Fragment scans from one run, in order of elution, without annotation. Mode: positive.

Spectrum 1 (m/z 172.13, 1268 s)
71.8875=2, 89.0449=18, 89.9748=8
128.0276=4, 139.8248=100, 153.9600=14
155.0831=16, 157.8691=2

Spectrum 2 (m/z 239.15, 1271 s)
91.0033=42, 133.0676=16, 179.0539=18
182.0251=91, 192.8845=26, 194.9731=37
206.9288=100, 208.9905=25, 211.0128=14
220.8908=88

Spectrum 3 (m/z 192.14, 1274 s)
97.9833=4, 116.1020=2, 119.0103=17
145.9798=2, 156.1123=8, 159.8365=13
163.9856=3, 174.0260=100

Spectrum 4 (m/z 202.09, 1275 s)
61.9990=4, 102.0274=8, 142.0717=6
146.0082=100, 156.1398=11, 164.0001=5
169.8477=68, 173.9836=13, 183.9519=28
184.8853=41

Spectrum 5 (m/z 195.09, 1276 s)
130.9242=10, 132.9617=35, 134.9545=10
136.9775=11, 137.9454=100, 148.9598=16
150.8968=9, 167.1388=9, 176.9958=49
178.0222=15

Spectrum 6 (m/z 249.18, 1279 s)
173.0203=4, 187.0083=3, 189.0449=11
190.9748=3, 203.0360=7, 204.9877=3
207.0985=2, 213.1163=3, 216.7784=17
230.9861=100

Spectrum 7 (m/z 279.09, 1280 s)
148.8554=76, 151.0934=3, 200.9963=74
204.7812=100, 220.9710=3, 223.0213=7
233.2003=7, 246.9078=32, 251.0094=3
261.2536=4

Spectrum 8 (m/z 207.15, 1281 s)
71.9151=14, 88.9191=35, 117.1386=10
132.9325=52, 144.9661=25, 148.8567=8
150.9570=100, 160.8300=12, 164.8986=10
189.0467=37

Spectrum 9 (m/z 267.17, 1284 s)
154.9184=10, 175.8613=13, 191.0239=24
211.0430=64, 220.9261=26, 224.8873=22
234.9168=54, 237.0263=16, 248.9713=100
250.1237=12

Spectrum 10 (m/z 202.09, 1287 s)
102.0462=10, 122.1593=7, 124.1031=11
132.1117=6, 145.9301=99, 156.0685=6
159.9067=12, 169.9412=100, 184.1495=16
185.0788=26

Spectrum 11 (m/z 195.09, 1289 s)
88.8999=10, 108.9828=5, 133.0281=16
135.0286=19, 135.8860=10, 137.9033=100
138.9586=12, 149.0362=36, 166.8901=8
177.0186=81

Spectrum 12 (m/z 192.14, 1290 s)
115.9941=4, 118.8807=20, 133.8551=2
156.0397=11, 159.8275=14, 173.9960=100
174.8087=5

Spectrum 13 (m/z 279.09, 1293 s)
148.8681=70, 200.9117=88, 204.7806=100
210.8341=6, 219.0547=3, 221.0868=4
222.9532=3, 232.9799=5, 246.9950=50
261.0841=11

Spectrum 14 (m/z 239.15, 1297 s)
71.9542=12, 88.9683=10, 166.8687=12
171.1083=20, 178.8209=20, 182.1672=52
188.9637=11, 195.1102=50, 206.8493=100
220.9962=78

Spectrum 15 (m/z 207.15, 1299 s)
71.9667=12, 88.9094=45, 90.9226=17
130.9225=19, 132.8882=78, 145.0435=47
151.0355=100, 164.9174=20, 174.8968=69
189.0529=40

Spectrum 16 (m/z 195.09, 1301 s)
80.9062=12, 88.9266=13, 124.8852=12
132.9247=17, 134.9298=9, 137.8525=100
148.9877=15, 151.0446=9, 177.0399=92
180.7867=10

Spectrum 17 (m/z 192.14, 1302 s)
97.9663=4, 115.9297=2, 118.8515=15
149.9975=3, 155.9325=14, 159.7991=14
173.9881=100, 175.0528=4

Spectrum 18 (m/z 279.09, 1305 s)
148.8827=82, 200.9149=60, 204.8377=100
210.9098=4, 218.8971=2, 220.8624=4
223.0144=8, 232.9204=7, 246.9513=46
261.0414=9

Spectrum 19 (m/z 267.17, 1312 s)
154.9236=21, 182.1506=12, 208.1121=16
209.0366=21, 211.0062=53, 220.9547=37
224.0454=17, 225.1064=23, 234.9832=100
248.9915=66

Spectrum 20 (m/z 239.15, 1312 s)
91.0010=31, 170.8440=26, 176.9728=26
181.9712=100, 193.0416=52, 194.7906=33
196.9618=19, 206.9456=96, 208.9422=18
221.1694=96

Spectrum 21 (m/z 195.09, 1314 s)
88.9697=2, 96.8899=4, 132.9927=4
137.9448=29, 149.0143=3, 150.9365=2
152.9209=4, 162.0236=3, 162.8079=100
176.9613=15

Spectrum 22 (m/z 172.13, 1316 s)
71.9418=19, 88.9960=96, 89.9047=30
111.9876=13, 126.0364=29, 127.9877=27
129.1314=11, 154.0468=31, 154.9865=100
157.8005=34

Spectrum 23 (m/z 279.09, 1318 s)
148.8482=71, 200.9229=50, 204.0879=6
204.8753=100, 210.8813=4, 220.9710=3
222.8738=4, 233.0650=8, 246.9276=33
261.0595=6

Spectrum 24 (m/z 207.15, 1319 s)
72.0224=17, 88.9012=37, 130.9281=9
132.9942=53, 144.9374=27, 149.0199=7
150.9579=100, 162.8102=6, 164.9897=13
189.0054=38

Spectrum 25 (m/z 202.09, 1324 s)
124.0400=21, 132.0466=10, 142.1195=5
145.9221=100, 155.9942=7, 159.8971=7
173.9714=11, 184.1193=14, 185.0394=25
187.0913=6

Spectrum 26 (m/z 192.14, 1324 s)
116.0525=4, 118.9958=19, 155.9505=12
159.9604=16, 163.9849=3, 174.0340=100
174.9225=4

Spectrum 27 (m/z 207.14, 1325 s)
71.9650=11, 88.8955=36, 129.0046=12
132.9142=77, 142.9312=8, 145.0429=52
150.9301=100, 161.0538=13, 164.9513=16
188.9595=39

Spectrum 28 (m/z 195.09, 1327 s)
130.8830=5, 133.0813=5, 137.9211=26
139.0023=2, 149.0583=4, 162.8104=100
177.0095=10

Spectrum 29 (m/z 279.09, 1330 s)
148.8322=65, 177.0645=3, 200.8978=47
204.7746=100, 211.0741=3, 219.0125=2
223.0385=5, 232.8918=6, 247.0474=31
261.2375=3

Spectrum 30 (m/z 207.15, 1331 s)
71.9434=6, 88.8963=48, 132.9433=57
144.9898=43, 146.9167=14, 150.9332=100
165.1449=10, 174.8538=53, 188.9730=41
189.8009=6

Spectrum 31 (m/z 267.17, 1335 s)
155.0041=29, 207.0258=35, 208.9963=45
210.9588=77, 220.9515=32, 224.9614=28
231.1482=30, 234.9905=78, 248.9516=100
250.1294=39

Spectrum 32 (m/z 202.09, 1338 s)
102.1072=4, 113.9894=7, 141.9809=7
145.9351=100, 155.8975=14, 159.9080=8
165.8647=5, 169.9333=53, 183.8147=26
184.9839=22

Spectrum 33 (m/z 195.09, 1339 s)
89.0007=7, 96.9111=9, 132.9844=18
134.8310=10, 137.8708=100, 149.0622=9
153.0060=8, 161.9984=7, 167.1086=18
177.0872=36

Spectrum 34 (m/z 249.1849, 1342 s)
160.9921=3, 189.0823=11, 190.9181=5
193.0782=2, 202.8599=5, 205.0674=4
207.0846=4, 213.1490=3, 216.7807=12
231.0543=100

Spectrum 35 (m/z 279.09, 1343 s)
148.8650=62, 167.0987=2, 200.9295=47
204.0242=3, 204.8049=100, 211.0010=2
233.0497=8, 246.9221=29, 261.0640=7

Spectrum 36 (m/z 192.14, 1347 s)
97.9893=4, 108.9364=2, 118.9995=26
145.9642=3, 150.0270=6, 156.0787=11
159.9631=21, 173.9933=100, 175.0189=4

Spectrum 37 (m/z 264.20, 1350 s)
123.9499=4, 216.9487=6, 219.0728=50
221.0640=4, 222.0693=34, 230.9169=8
231.8104=100, 246.0776=28, 246.9706=18
249.8439=17

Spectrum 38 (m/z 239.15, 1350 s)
90.9632=26, 163.0581=13, 171.0326=12
178.9570=14, 182.0178=68, 193.0213=19
195.0799=19, 203.1102=18, 207.0191=100
221.0075=74

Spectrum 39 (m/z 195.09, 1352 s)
89.0358=7, 130.8951=10, 133.0976=10
134.8311=9, 137.8676=100, 139.0512=9
149.0001=13, 151.1206=7, 152.9406=13
176.9444=46

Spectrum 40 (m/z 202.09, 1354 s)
123.0334=6, 123.9528=5, 141.9288=11
145.8626=100, 160.0381=13, 169.9129=68
174.0765=9, 184.0084=55, 185.0531=31
193.7781=5

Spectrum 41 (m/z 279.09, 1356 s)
148.8677=73, 200.9342=34, 204.7856=100
219.1266=2, 223.0398=6, 233.0281=5
246.9098=29, 261.1986=7

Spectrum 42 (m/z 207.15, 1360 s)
71.9358=14, 88.9893=35, 131.0380=20
132.9560=93, 136.9271=10, 144.9322=46
150.9178=100, 165.0176=28, 171.1116=10
188.9841=27

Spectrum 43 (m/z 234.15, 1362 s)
146.1856=3, 148.0426=8, 159.8440=4
172.0178=3, 174.8472=4, 187.9659=15
192.0633=5, 201.9290=3, 206.0481=11
216.8706=100

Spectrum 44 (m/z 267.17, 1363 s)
153.0490=25, 190.0093=16, 210.8544=39
221.0104=28, 221.9822=11, 223.0081=12
225.1721=19, 235.0682=78, 238.9806=11
249.0119=100

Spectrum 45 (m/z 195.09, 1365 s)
89.0239=15, 96.9738=7, 121.0417=7
135.0581=15, 137.8830=100, 149.0824=21
152.9507=8, 166.9320=15, 176.9270=72
180.8471=16

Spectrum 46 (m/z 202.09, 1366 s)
102.0066=15, 123.9895=19, 131.9107=17
145.8282=100, 151.9505=7, 167.1091=5
169.9016=70, 173.9522=19, 183.9244=45
185.0433=27

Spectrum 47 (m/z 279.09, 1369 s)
80.9209=3, 148.8641=70, 200.9937=46
204.1113=3, 204.8441=100, 220.9057=3
222.9276=3, 233.0567=8, 246.9158=37
261.0682=6

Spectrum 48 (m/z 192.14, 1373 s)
98.0453=2, 119.0490=17, 155.9085=19
159.8419=19, 174.0266=100

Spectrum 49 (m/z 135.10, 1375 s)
88.8854=16, 89.8654=4, 90.8803=3
101.0592=10, 102.8491=100, 117.0019=15

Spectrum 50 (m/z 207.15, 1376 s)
71.9393=7, 100.8891=5, 131.0302=8
132.9090=69, 144.9878=33, 149.0211=7
150.9323=100, 165.0337=17, 173.8903=5
189.0310=48

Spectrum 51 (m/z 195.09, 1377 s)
88.9088=18, 96.9328=10, 130.8559=8
132.9725=7, 135.0531=13, 137.9278=100
148.9643=27, 153.1251=9, 165.0347=8
177.0159=39

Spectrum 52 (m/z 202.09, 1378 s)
101.9433=19, 142.0325=28, 145.8334=100
156.1589=9, 159.9996=9, 168.8616=8
169.9320=94, 174.0948=16, 183.9854=63
184.9934=51

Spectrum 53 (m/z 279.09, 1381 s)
148.8651=84, 200.9467=51, 204.8680=100
210.9570=5, 220.8085=3, 222.9699=7
233.0246=9, 234.9556=4, 246.8914=55
261.1297=5

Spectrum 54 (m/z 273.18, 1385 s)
90.8926=17, 204.9363=44, 212.8034=9
214.9666=25, 224.9973=11, 227.0191=33
240.8174=24, 243.2941=9, 244.9707=9
255.1485=100

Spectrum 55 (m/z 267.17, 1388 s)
98.9364=17, 190.9143=10, 199.1215=11
208.0660=11, 210.8501=40, 220.9788=29
222.9520=14, 225.0203=13, 235.0130=55
248.9897=100

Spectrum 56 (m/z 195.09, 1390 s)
88.9074=5, 132.9967=4, 137.0856=4
137.9159=38, 148.9504=6, 152.9509=6
162.1698=5, 162.8228=100, 177.0555=17
178.1467=4

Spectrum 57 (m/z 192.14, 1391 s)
116.0141=6, 118.9950=18, 156.0219=9
159.8464=18, 164.0027=4, 173.9858=100
174.8536=4

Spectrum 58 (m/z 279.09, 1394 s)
148.8687=68, 200.9307=48, 204.1547=8
204.8768=100, 211.0089=3, 221.1385=4
222.8294=5, 232.9792=10, 246.9792=39
261.0106=12

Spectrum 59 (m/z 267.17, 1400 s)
152.9379=11, 154.9990=11, 189.9997=23
192.9905=12, 207.0144=40, 210.9333=48
220.9961=19, 234.7983=69, 249.1076=100
250.0844=12

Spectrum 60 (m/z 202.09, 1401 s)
126.8629=4, 131.9330=6, 145.8875=100
156.8768=4, 168.8800=4, 170.0072=69
172.2034=5, 173.8733=6, 184.1300=23
184.9178=26

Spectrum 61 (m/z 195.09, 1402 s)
89.0135=3, 130.8794=4, 135.0240=4
137.9586=25, 148.9980=6, 159.0832=2
162.1926=3, 162.8214=100, 167.1206=3
176.9513=15

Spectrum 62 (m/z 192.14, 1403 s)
98.0885=3, 119.0486=25, 156.0189=22
159.8806=31, 163.9277=10, 174.0075=100
174.9458=4

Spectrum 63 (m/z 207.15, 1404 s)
71.9996=12, 88.9368=39, 128.8684=14
130.9656=12, 132.9233=58, 145.0201=26
150.9987=100, 165.0222=11, 179.0895=7
189.1015=29

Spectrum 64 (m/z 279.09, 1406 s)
148.8557=69, 200.9480=42, 204.7724=100
210.8738=4, 219.0477=2, 223.0128=5
232.9105=5, 242.8948=2, 246.9397=31
261.1000=7

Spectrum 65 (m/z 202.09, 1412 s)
101.8660=8, 124.0602=14, 142.0428=9
145.9097=100, 156.0232=13, 157.8362=5
169.9139=59, 174.1252=11, 183.9732=9
184.9070=30

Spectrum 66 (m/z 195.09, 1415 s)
88.9760=6, 132.9696=6, 135.0167=6
137.9947=35, 148.9985=8, 150.9977=5
162.0527=3, 162.8574=100, 166.9998=5
176.9989=17

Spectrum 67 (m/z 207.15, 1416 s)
71.9211=11, 88.9474=49, 129.0336=9
132.8556=67, 144.9853=55, 150.9386=97
165.1287=24, 174.9007=100, 189.0710=25
190.0269=8

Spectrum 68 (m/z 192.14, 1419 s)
98.0489=3, 116.0233=4, 118.8939=20
150.1168=2, 156.0433=9, 159.9106=19
173.9995=100

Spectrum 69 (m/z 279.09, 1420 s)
148.8436=75, 200.9631=39, 204.7980=100
210.9647=8, 218.8784=2, 220.8194=3
222.9859=3, 233.0312=9, 246.8757=30
261.1235=7

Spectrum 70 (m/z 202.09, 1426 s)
81.0046=6, 101.9315=16, 145.9154=100
156.0537=12, 157.1267=7, 167.0297=11
169.8713=93, 174.1829=25, 184.0226=30
184.8451=49

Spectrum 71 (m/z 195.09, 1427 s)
88.9810=15, 110.9885=5, 130.9090=13
132.8471=9, 135.0393=10, 137.9107=100
148.8104=18, 150.8270=4, 153.0497=8
177.0170=42

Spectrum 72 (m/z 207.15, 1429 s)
88.8899=42, 90.9500=6, 129.0927=11
132.9154=58, 144.9773=39, 147.0150=12
150.9693=100, 165.0407=8, 174.8524=59
189.1108=30

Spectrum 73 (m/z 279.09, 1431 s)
135.0562=2, 148.8622=75, 200.9399=32
204.8162=100, 210.7890=2, 222.9977=6
233.0764=4, 246.8900=41, 261.1653=6

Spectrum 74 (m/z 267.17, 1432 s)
98.9471=23, 192.9412=21, 198.9741=29
211.0412=63, 220.8846=36, 231.0148=28
235.0643=100, 236.9458=21, 238.9924=24
249.0433=93

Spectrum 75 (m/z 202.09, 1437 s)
95.0365=3, 101.9963=6, 123.9553=7
145.9022=100, 165.9475=3, 169.0128=7
169.8791=80, 174.0433=4, 183.9664=18
185.0685=32

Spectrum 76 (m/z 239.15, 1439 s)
90.9342=22, 164.9658=12, 179.2205=14
182.0704=45, 189.2053=12, 193.0271=16
194.9829=27, 203.0232=18, 206.9433=100
221.0302=95

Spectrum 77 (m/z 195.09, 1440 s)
88.9892=18, 96.9113=9, 133.0789=21
137.0667=7, 137.9733=100, 148.8658=12
150.8287=11, 161.9565=13, 166.9489=9
176.9431=93

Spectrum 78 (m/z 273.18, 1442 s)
172.9857=5, 199.9511=3, 204.9030=44
215.0005=4, 216.9791=5, 218.9268=3
227.1593=13, 240.7829=26, 245.1415=4
255.0627=100

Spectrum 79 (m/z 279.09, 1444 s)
148.8595=76, 172.8893=3, 200.8950=45
204.7996=100, 220.8908=2, 222.9434=5
232.9221=4, 234.9927=2, 246.9502=26
261.1106=11

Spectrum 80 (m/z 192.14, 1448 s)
97.9125=4, 116.0017=3, 118.9079=22
134.1730=3, 156.0982=12, 174.0002=100
174.9770=6

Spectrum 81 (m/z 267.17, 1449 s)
207.0065=12, 210.9629=24, 217.0225=13
221.0579=24, 223.1559=12, 225.0551=16
230.8897=11, 234.8641=77, 249.0981=100
250.1959=17

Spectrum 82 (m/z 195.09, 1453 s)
130.9226=13, 132.9976=13, 134.9971=13
136.0744=7, 137.9754=100, 148.9257=19
152.9521=21, 166.8675=5, 176.9357=46
178.0359=4

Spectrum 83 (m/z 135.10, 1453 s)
88.8205=11, 102.2885=3, 102.8912=100
104.7833=2, 106.9872=10, 116.9635=11

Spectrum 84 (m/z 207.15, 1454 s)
88.9593=30, 129.0986=4, 130.8850=10
132.9449=66, 137.0587=6, 144.9481=35
151.0445=100, 164.9763=6, 174.8041=56
188.9696=46

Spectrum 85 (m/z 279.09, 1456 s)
148.8639=88, 195.0382=2, 200.9376=37
204.8985=100, 210.9784=5, 221.0232=2
222.9117=5, 233.0892=5, 247.0047=44
261.0057=3

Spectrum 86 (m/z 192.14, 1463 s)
98.0074=4, 116.0918=6, 118.9307=26
135.0090=3, 150.0805=3, 156.0258=33
159.8301=28, 164.0728=3, 173.9548=100
174.9495=5

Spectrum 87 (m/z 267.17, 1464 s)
154.8923=13, 192.8768=26, 198.8091=13
209.0581=36, 210.8995=66, 220.9576=26
230.9816=24, 235.1560=30, 248.9917=100
249.9047=27

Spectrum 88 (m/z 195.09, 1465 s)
88.9708=14, 94.9012=18, 96.9164=11
120.9548=8, 138.0115=100, 148.8600=16
152.8357=28, 162.2122=12, 166.9481=10
176.9622=85

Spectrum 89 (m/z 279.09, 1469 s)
148.8987=77, 200.9359=34, 204.0299=8
204.7796=100, 210.8643=4, 222.9130=4
232.9498=10, 246.9451=39, 261.0504=10

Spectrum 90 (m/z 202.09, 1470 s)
124.0576=9, 138.1705=10, 142.9911=7
146.0297=77, 155.8266=11, 157.0074=7
169.8799=100, 174.0984=27, 184.1593=18
184.8941=42

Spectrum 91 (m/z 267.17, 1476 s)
150.9930=13, 188.8741=12, 190.9902=16
203.2178=12, 208.9711=22, 210.9930=74
220.8552=18, 235.0485=85, 237.2910=21
249.1271=100

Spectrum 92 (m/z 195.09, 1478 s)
89.0402=6, 109.9672=6, 112.8594=5
133.0254=18, 134.9224=11, 137.8622=100
148.8832=20, 150.9774=5, 167.0742=9
177.0764=50

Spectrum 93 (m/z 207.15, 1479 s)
88.9080=27, 101.0608=6, 132.9377=37
145.0027=27, 150.9425=100, 165.0327=13
174.9107=61, 179.0511=7, 188.9734=33
192.8345=7

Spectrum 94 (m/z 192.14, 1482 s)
118.9285=14, 156.0823=11, 159.8913=18
174.0144=100

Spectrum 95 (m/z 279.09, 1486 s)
148.8279=64, 200.9195=28, 204.7792=100
222.9826=4, 233.0391=4, 246.8669=30
261.1327=8

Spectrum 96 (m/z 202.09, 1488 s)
101.9739=31, 134.0397=10, 142.0452=22
145.8620=100, 166.2088=18, 166.7907=10
169.8891=71, 174.0021=28, 184.0774=31
184.9359=38

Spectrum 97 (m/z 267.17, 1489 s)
150.8881=15, 154.9280=15, 209.1365=15
211.0412=38, 220.9678=19, 225.0899=21
234.9305=74, 236.9068=17, 239.0202=15
249.0054=100

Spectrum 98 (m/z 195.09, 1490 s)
88.9755=16, 96.8767=5, 106.8523=6
135.1167=6, 137.0874=13, 137.9599=100
148.8558=38, 150.9935=7, 152.9634=10
177.0476=65

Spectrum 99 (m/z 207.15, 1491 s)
71.9890=9, 81.0032=7, 88.8862=44
129.0199=11, 130.9819=10, 132.8497=67
145.0498=35, 150.9282=100, 174.8243=52
188.9537=29

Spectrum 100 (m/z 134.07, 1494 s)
87.9167=2, 89.0005=10, 90.0422=4
98.0038=6, 101.0843=18, 101.8777=100
115.9299=16

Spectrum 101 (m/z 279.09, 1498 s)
148.8538=89, 200.8762=31, 204.0384=3
204.7815=100, 220.9257=2, 222.9583=6
233.0245=5, 246.9931=36, 260.9830=8

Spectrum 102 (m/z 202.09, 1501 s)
92.9187=6, 102.1175=6, 141.9519=15
144.9725=10, 145.8909=100, 169.1248=6
169.8061=71, 173.9274=20, 183.9842=19
185.0007=28

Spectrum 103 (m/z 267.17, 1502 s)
98.8977=24, 154.9047=31, 190.0418=22
207.0242=24, 208.8912=24, 210.9989=46
220.9795=23, 234.8737=90, 248.9413=100
250.0644=21

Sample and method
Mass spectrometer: LTQ Orbitrap XL
Preparation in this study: LC-HRMS/MS on LTQ Orbitrap XL, positive electrospray ionization mode.
Study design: Non-target screening of polar organic contaminants in Swiss wastewater effluent using high resolution MS/MS.
Sample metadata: method: positive mode, LTQ Orbitrap XL; material: wastewater effluent
Data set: Characterising Swiss Wastewater with HR-MS/MS 2014
Keywords: Wastewater effluent
Repository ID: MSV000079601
